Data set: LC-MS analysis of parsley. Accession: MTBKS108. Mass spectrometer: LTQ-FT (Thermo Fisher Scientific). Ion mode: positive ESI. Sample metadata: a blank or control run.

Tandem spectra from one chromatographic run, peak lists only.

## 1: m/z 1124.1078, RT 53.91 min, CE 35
532.1592  207 / 777.8536  260 / 780.4563  297 / 891.3542  144 / 892.3207  999 / 992.1987  430 / 1079.7153  133 / 1110.1923  625 / 1122.0944  795

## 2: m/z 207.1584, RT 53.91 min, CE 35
89.0145  237 / 133.0218  527 / 145.0811  262 / 151.0684  999 / 165.9947  142 / 179.0090  41 / 189.1199  88

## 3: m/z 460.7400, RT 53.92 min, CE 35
175.1402  103 / 233.2199  96 / 309.2728  329 / 310.3102  449 / 332.1518  122 / 333.2467  92 / 372.1770  159 / 379.1161  95 / 387.6704  190 / 398.9127  385 / 401.3328  222 / 414.1629  352 / 415.0648  200 / 416.9370  185 / 418.4089  159 / 419.1184  561 / 420.0381  285 / 425.1364  418 / 432.9447  183 / 438.8715  107 / 442.3267  999 / 443.3124  447

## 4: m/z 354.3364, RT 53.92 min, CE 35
312.9543  82 / 326.3955  999 / 336.3157  602 / 337.3627  167

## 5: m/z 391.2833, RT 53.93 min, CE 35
149.0483  999 / 150.1533  405 / 166.8200  143 / 167.9520  194 / 240.2712  62 / 245.0225  104 / 259.7867  87 / 279.0276  380 / 280.0763  145 / 281.3174  105 / 288.2196  83 / 321.1466  61 / 329.2401  100 / 332.7828  63 / 348.7135  70 / 350.9235  81 / 357.1855  80 / 364.3227  226 / 373.7107  147 / 374.4564  396 / 375.3614  221 / 388.8144  69

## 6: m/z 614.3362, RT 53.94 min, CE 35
199.2476  189 / 267.2504  197 / 287.2708  255 / 353.2648  205 / 438.2519  237 / 449.3751  140 / 478.9168  194 / 489.3431  379 / 492.0490  285 / 509.5040  145 / 516.7682  143 / 521.0317  201 / 525.7968  173 / 547.6688  192 / 568.1984  515 / 569.0867  162 / 570.8106  238 / 577.5366  301 / 591.0300  293 / 595.8911  999 / 596.8502  257 / 598.3954  190

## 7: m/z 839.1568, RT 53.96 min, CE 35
270.2277  129 / 651.5506  560 / 672.0750  399 / 703.0649  277 / 725.5938  394 / 753.1896  999 / 774.5375  242 / 785.2205  552 / 802.7776  563 / 813.0440  486 / 817.1849  532 / 820.7213  560 / 821.4404  613

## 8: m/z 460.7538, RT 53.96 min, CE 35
207.2627  75 / 240.9865  100 / 257.2828  77 / 269.2859  80 / 311.1831  69 / 320.2631  106 / 338.3578  115 / 354.3682  100 / 355.2637  175 / 399.1666  183 / 404.4430  85 / 413.1189  92 / 415.2814  135 / 419.1946  442 / 420.1145  166 / 424.2709  140 / 425.1256  118 / 428.8799  89 / 439.8857  73 / 442.2014  611 / 443.2567  999 / 446.3513  150

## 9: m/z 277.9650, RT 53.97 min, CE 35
125.9995  48 / 157.0169  99 / 164.1918  45 / 166.1317  86 / 174.9065  43 / 208.2406  51 / 219.1077  59 / 221.1660  92 / 221.9644  59 / 227.9433  71 / 231.1240  252 / 232.0942  49 / 235.2806  999 / 236.2186  343 / 236.9598  959 / 249.0669  143 / 249.9495  66 / 254.9052  125 / 259.1470  384 / 260.1812  385 / 261.0029  50 / 267.8745  45

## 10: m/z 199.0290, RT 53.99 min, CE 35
67.0312  45 / 69.0361  147 / 72.0701  58 / 79.0161  53 / 81.0352  108 / 83.0146  235 / 86.0869  43 / 93.0638  102 / 95.0525  106 / 96.9569  234 / 100.0129  69 / 107.0342  162 / 111.0186  125 / 114.0263  84 / 121.0608  128 / 125.0297  49 / 128.1395  79 / 135.0228  46 / 158.0076  999 / 163.0530  46 / 181.0350  60

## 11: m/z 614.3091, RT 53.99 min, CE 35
243.2104  231 / 268.7666  162 / 289.1198  175 / 348.9999  176 / 357.2553  202 / 365.1359  122 / 397.2010  179 / 414.3507  488 / 430.5031  123 / 463.1036  474 / 467.2120  315 / 508.3856  206 / 538.3771  210 / 552.8444  152 / 555.1220  646 / 568.0974  798 / 575.9022  125 / 578.1180  294 / 596.2039  999 / 597.1496  553 / 599.1592  442 / 606.0065  152

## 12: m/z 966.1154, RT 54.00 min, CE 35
607.9958  672 / 785.6667  627 / 797.6298  127 / 875.5428  371 / 920.0800  730 / 921.5526  266 / 936.5496  993 / 937.6582  999 / 946.0632  727 / 947.6723  448 / 948.3206  175

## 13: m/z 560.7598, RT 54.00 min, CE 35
226.8529  173 / 334.7178  409 / 348.3776  219 / 410.4327  166 / 421.4083  339 / 432.1762  157 / 445.2645  135 / 456.0314  257 / 466.8849  273 / 473.1016  962 / 475.5225  159 / 489.1876  172 / 498.8102  568 / 500.6914  129 / 514.4940  936 / 516.5895  170 / 524.2502  599 / 532.8957  279 / 539.8825  140 / 542.0919  999 / 543.2310  908 / 550.6362  140

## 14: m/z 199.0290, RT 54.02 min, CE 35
69.0571  101 / 71.9466  50 / 79.0135  44 / 81.0415  116 / 83.1084  211 / 92.9410  81 / 95.0143  111 / 97.0341  227 / 100.1074  82 / 107.0459  127 / 111.0177  95 / 114.0868  50 / 121.1094  105 / 128.0364  45 / 157.9765  999 / 163.1796  45 / 181.1924  58

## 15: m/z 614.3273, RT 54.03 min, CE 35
268.3218  214 / 271.3405  164 / 288.9089  163 / 317.3539  178 / 384.2754  233 / 465.1754  288 / 466.9947  474 / 478.4283  379 / 539.6210  302 / 551.4876  162 / 567.5928  999 / 569.1279  294 / 571.0742  241 / 571.8448  440 / 572.8624  799 / 578.6631  465 / 582.4626  329 / 595.4156  675 / 596.2043  512 / 597.2050  464 / 597.9041  459 / 605.5573  433

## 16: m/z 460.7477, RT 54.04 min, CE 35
193.9836  71 / 196.9202  46 / 223.2561  53 / 302.3326  60 / 309.8189  193 / 369.7754  95 / 386.4056  43 / 389.3220  87 / 398.0228  182 / 399.0772  79 / 401.8635  55 / 403.3717  212 / 414.3911  230 / 415.0652  154 / 417.6719  154 / 419.0865  999 / 419.7437  173 / 432.2833  188 / 442.1045  606 / 443.1941  733 / 451.9327  193

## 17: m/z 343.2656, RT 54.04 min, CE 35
301.9793  43 / 307.1154  41 / 314.3463  477 / 315.3903  111 / 325.3113  999

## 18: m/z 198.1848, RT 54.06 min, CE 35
67.0233  124 / 68.9771  515 / 70.9323  103 / 72.0459  185 / 78.8830  243 / 81.0287  421 / 82.9852  999 / 86.0143  124 / 92.9972  386 / 94.9786  442 / 96.9885  802 / 100.0914  304 / 107.0679  486 / 111.0439  363 / 114.0342  268 / 121.1136  810 / 125.1094  227 / 128.1513  247 / 135.0013  123 / 156.9301  411 / 163.1222  131 / 180.1477  304

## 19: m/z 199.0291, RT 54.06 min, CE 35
68.9490  95 / 79.0174  45 / 80.9873  89 / 82.9606  216 / 85.9489  41 / 93.0139  86 / 95.0688  110 / 97.0465  262 / 100.0780  55 / 106.9876  120 / 111.0685  119 / 113.9880  74 / 120.9714  127 / 128.0006  74 / 157.8904  999 / 181.0330  85

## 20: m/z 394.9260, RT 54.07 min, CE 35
119.0490  76 / 154.8963  63 / 255.1159  66 / 264.1861  59 / 269.1209  99 / 285.2979  79 / 291.2228  90 / 307.3424  110 / 310.1841  67 / 315.2238  130 / 320.6872  95 / 337.2365  99 / 339.4100  157 / 349.2896  80 / 351.6781  183 / 354.0163  143 / 359.1179  146 / 367.2174  125 / 371.9406  61 / 376.3906  828 / 377.3350  999 / 382.9590  89

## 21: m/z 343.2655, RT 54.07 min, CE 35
301.6749  49 / 325.3026  999

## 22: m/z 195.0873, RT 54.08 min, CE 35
89.0134  78 / 132.9628  68 / 135.1433  40 / 138.0107  999 / 151.0055  59 / 154.0831  77 / 177.0726  247

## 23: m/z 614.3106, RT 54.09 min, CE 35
223.1428  78 / 266.8625  73 / 283.0517  67 / 286.7832  181 / 307.0722  143 / 361.0477  254 / 375.0997  163 / 427.6701  72 / 447.6958  73 / 505.0213  221 / 517.9663  64 / 531.9744  84 / 547.5789  97 / 551.2460  122 / 552.5831  186 / 557.2318  716 / 571.0399  510 / 591.4210  141 / 593.7608  64 / 596.1570  999 / 597.0814  704 / 598.1045  322

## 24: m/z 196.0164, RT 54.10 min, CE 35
88.9882  47 / 110.0303  63 / 137.9920  999 / 139.0638  179 / 151.0864  64 / 151.9130  70 / 154.9325  947 / 177.1645  59 / 178.1568  100

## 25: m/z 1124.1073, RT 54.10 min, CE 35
766.2266  211 / 766.9321  137 / 780.5742  527 / 791.1938  882 / 878.3636  296 / 888.3673  957 / 952.4059  424 / 991.2253  999 / 992.1224  472 / 1093.0433  264

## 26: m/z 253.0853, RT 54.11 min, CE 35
98.9713  82 / 111.0324  79 / 128.1393  91 / 128.9961  147 / 130.0229  88 / 151.0281  495 / 167.1964  103 / 170.8657  70 / 175.1277  122 / 176.9738  279 / 179.1490  158 / 183.1563  77 / 189.9396  74 / 194.9748  361 / 197.0137  261 / 207.1414  191 / 212.0573  103 / 217.1418  254 / 223.9210  93 / 225.2372  485 / 235.2002  999 / 238.0395  104

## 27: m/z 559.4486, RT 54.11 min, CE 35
263.0817  134 / 283.2796  168 / 336.7661  142 / 367.1169  80 / 380.9713  44 / 441.3356  172 / 475.2771  109 / 489.1266  631 / 512.9698  302 / 515.7283  70 / 516.4648  131 / 532.8983  175 / 538.9681  310 / 540.8386  999 / 541.9736  787 / 542.7314  92

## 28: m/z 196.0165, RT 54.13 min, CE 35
89.0190  53 / 133.0687  84 / 138.0299  999 / 139.1498  196 / 151.1213  62 / 151.9211  92 / 154.8739  932 / 177.1493  93 / 178.0697  121

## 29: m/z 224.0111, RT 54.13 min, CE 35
152.0566  64 / 153.1605  79 / 182.9747  999 / 200.8493  60 / 205.0901  69 / 206.0753  48 / 207.1134  267 / 208.0254  138

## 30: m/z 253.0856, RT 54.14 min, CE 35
110.9660  59 / 133.0916  119 / 150.9626  504 / 152.0464  165 / 169.0325  68 / 171.0661  128 / 174.9175  85 / 177.0061  140 / 180.8856  84 / 182.0670  94 / 183.0279  61 / 191.1100  95 / 195.1259  422 / 197.1609  154 / 207.2190  202 / 209.1799  236 / 211.1570  201 / 212.0216  296 / 217.0671  290 / 225.2248  413 / 226.1305  65 / 235.1600  999

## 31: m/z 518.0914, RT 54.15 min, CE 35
198.9063  258 / 239.1618  599 / 293.3198  370 / 309.3768  480 / 325.2347  237 / 361.4032  192 / 371.1911  174 / 401.2433  210 / 401.9864  251 / 429.4933  204 / 431.0458  271 / 434.4644  195 / 446.5352  659 / 454.4238  272 / 468.1794  197 / 472.2017  307 / 473.2581  179 / 475.2088  298 / 481.9718  999 / 486.4861  187 / 499.4446  320 / 500.4659  869

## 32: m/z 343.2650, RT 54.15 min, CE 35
307.2105  41 / 325.4000  999

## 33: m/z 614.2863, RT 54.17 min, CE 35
218.7872  109 / 268.9236  121 / 329.9401  153 / 373.9205  137 / 381.0206  104 / 412.7134  481 / 414.1636  332 / 440.3584  194 / 526.5037  120 / 560.6644  123 / 565.0293  586 / 567.9330  752 / 572.0382  173 / 573.8066  229 / 577.1886  806 / 583.6914  242 / 590.5634  470 / 595.1823  300 / 596.1625  999 / 597.0945  369 / 604.4871  243 / 610.3934  102

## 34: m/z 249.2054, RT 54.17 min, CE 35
100.9195  48 / 114.9483  404 / 116.9455  123 / 172.9754  999 / 174.8862  130 / 208.1012  53 / 231.0292  135

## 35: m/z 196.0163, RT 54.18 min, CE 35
88.9126  49 / 133.0641  48 / 138.0040  999 / 139.0277  76 / 151.0344  43 / 152.0493  41 / 154.9902  711 / 177.0422  62 / 177.9283  49

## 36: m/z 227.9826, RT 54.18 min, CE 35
186.9669  999 / 210.1599  44

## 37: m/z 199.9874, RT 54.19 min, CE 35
158.8863  999

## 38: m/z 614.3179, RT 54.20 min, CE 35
265.7634  109 / 344.0425  396 / 360.7302  175 / 403.8019  274 / 410.2045  144 / 514.8140  116 / 524.8233  259 / 527.5406  177 / 541.6241  198 / 568.4675  238 / 569.4048  736 / 570.7648  190 / 572.7675  270 / 577.0187  332 / 578.0988  178 / 579.7475  215 / 593.6656  464 / 596.2103  999 / 597.1134  166 / 601.1065  109 / 604.5581  280 / 605.7180  315

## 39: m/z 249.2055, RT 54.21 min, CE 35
116.9984  155 / 132.8763  40 / 173.0196  999 / 175.0791  75 / 207.8370  79 / 208.9789  70 / 221.1188  54 / 231.0285  192

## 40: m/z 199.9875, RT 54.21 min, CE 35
158.8639  999

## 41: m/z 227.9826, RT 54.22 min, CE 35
186.8647  999 / 210.2264  61

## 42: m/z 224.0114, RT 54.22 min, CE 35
152.0550  55 / 153.0134  64 / 182.9758  999 / 200.8524  66 / 205.0907  46 / 206.1715  53 / 207.0883  165 / 208.0208  129

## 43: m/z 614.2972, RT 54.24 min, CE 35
271.0956  266 / 271.8714  177 / 287.3068  83 / 313.1909  106 / 459.5440  175 / 465.0498  105 / 474.8627  78 / 508.8752  153 / 521.1091  87 / 544.7178  57 / 549.3594  293 / 553.6049  57 / 567.7502  410 / 568.5820  94 / 573.5157  99 / 586.9846  84 / 592.8209  64 / 595.4547  324 / 596.3069  580 / 596.9753  999 / 597.7311  205 / 605.4186  164

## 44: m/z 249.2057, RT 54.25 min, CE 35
100.9981  60 / 114.9411  371 / 116.9855  125 / 173.0394  999 / 175.0620  85 / 193.1495  52 / 208.0172  71 / 221.0773  42 / 231.0549  142

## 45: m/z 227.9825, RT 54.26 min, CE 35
186.8596  999

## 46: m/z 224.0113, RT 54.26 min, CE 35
152.0761  45 / 153.1548  67 / 182.9197  999 / 207.1517  208 / 208.1775  110

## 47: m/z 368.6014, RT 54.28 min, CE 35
200.2078  84 / 203.2477  138 / 226.7874  57 / 256.1877  42 / 280.0154  56 / 313.0403  44 / 315.2387  46 / 325.2255  51 / 327.2013  999 / 332.2912  174 / 333.1524  48 / 333.7797  56 / 338.7715  54 / 344.3230  65 / 350.1823  779 / 351.2224  531 / 354.3484  52 / 360.1194  92 / 367.0461  41

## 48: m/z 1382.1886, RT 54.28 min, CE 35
1233.1033  999 / 1363.7808  172

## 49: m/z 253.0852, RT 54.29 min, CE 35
118.8940  60 / 139.1494  59 / 151.0637  608 / 167.0871  58 / 174.9720  94 / 177.1839  233 / 179.0215  46 / 195.2203  191 / 196.9575  261 / 209.2092  138 / 210.0854  71 / 211.0452  188 / 212.0156  78 / 217.0698  243 / 225.2675  380 / 232.0547  156 / 233.1211  65 / 235.1243  999 / 237.0633  45 / 238.1134  102 / 239.2551  45 / 241.1669  52

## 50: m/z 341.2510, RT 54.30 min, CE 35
120.9892  46 / 247.2792  106 / 299.9996  76 / 323.2211  999

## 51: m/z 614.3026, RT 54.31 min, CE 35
383.3097  51 / 409.1284  51 / 455.1110  93 / 475.7576  50 / 484.9676  66 / 500.4482  62 / 509.2033  150 / 518.2938  145 / 521.8742  65 / 540.1874  99 / 557.5027  65 / 564.0037  51 / 568.0469  139 / 577.9079  110 / 579.0273  85 / 583.8911  85 / 586.8823  73 / 588.7617  53 / 593.0626  103 / 595.8768  999 / 596.5368  386 / 597.4750  71

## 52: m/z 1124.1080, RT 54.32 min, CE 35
780.3484  154 / 877.9479  562 / 879.3107  999 / 921.2775  756 / 990.8755  442 / 991.6008  627 / 992.2090  482 / 1025.5999  438 / 1055.0983  405 / 1105.2959  240

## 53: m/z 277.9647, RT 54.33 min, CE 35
132.9833  76 / 138.0865  73 / 146.9139  42 / 162.0361  49 / 166.0154  53 / 191.0631  49 / 217.2163  44 / 221.1834  63 / 231.1286  266 / 232.0822  142 / 235.0920  999 / 237.0276  796 / 243.0115  86 / 247.1304  47 / 248.8569  87 / 250.1278  55 / 254.8923  225 / 259.2271  300 / 260.0778  390 / 260.9499  92 / 261.8453  62 / 268.7625  68

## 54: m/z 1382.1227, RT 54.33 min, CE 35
1080.0836  806 / 1233.5127  528 / 1255.4517  999 / 1280.5750  325

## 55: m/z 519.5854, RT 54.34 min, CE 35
211.2400  250 / 248.9650  65 / 269.2731  110 / 281.2465  200 / 325.2433  356 / 375.1796  110 / 414.0336  231 / 433.3256  169 / 446.7402  107 / 472.9745  190 / 477.7789  377 / 484.2147  172 / 487.9245  350 / 491.7654  100 / 493.9875  122 / 497.3029  436 / 501.1138  999 / 501.9188  87 / 504.8693  257 / 507.2444  278 / 509.6928  391 / 510.9315  429

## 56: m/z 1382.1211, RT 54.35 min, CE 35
1310.1979  999 / 1363.3124  472 / 1367.7548  361

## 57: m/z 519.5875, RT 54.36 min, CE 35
239.0436  144 / 268.7433  154 / 280.1839  127 / 281.1404  128 / 369.0476  298 / 383.4030  118 / 401.4191  177 / 405.9714  180 / 416.2408  287 / 461.4702  211 / 465.3588  274 / 474.2280  245 / 478.0338  360 / 479.9664  245 / 483.7952  301 / 491.0675  209 / 491.9981  319 / 499.4480  462 / 500.9942  999 / 501.8647  831 / 502.5259  210 / 504.0722  263

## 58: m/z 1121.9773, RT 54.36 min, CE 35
678.1873  66 / 765.9385  56 / 778.0564  93 / 779.1554  61 / 878.3018  363 / 879.1075  49 / 890.1062  260 / 891.1704  48 / 970.1997  75 / 990.1371  999 / 991.1379  145

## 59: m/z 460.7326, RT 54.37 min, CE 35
178.0598  139 / 251.0121  81 / 256.0524  108 / 287.2824  137 / 309.3472  230 / 370.9618  80 / 372.1461  83 / 397.4591  93 / 414.2877  238 / 415.2171  403 / 417.3480  146 / 419.1498  999 / 422.6562  172 / 425.0370  219 / 428.0839  72 / 433.2146  85 / 434.9304  161 / 442.3964  957 / 443.2261  644 / 443.8546  135 / 449.0478  279 / 451.7493  174

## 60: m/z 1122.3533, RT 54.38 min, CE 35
575.1187  44 / 666.1180  130 / 678.3098  44 / 766.1971  51 / 767.1250  109 / 778.1498  85 / 790.1367  81 / 858.0673  43 / 878.2156  137 / 890.2129  224 / 891.4624  58 / 970.2913  59 / 990.0774  999 / 991.1062  192 / 1086.3708  142
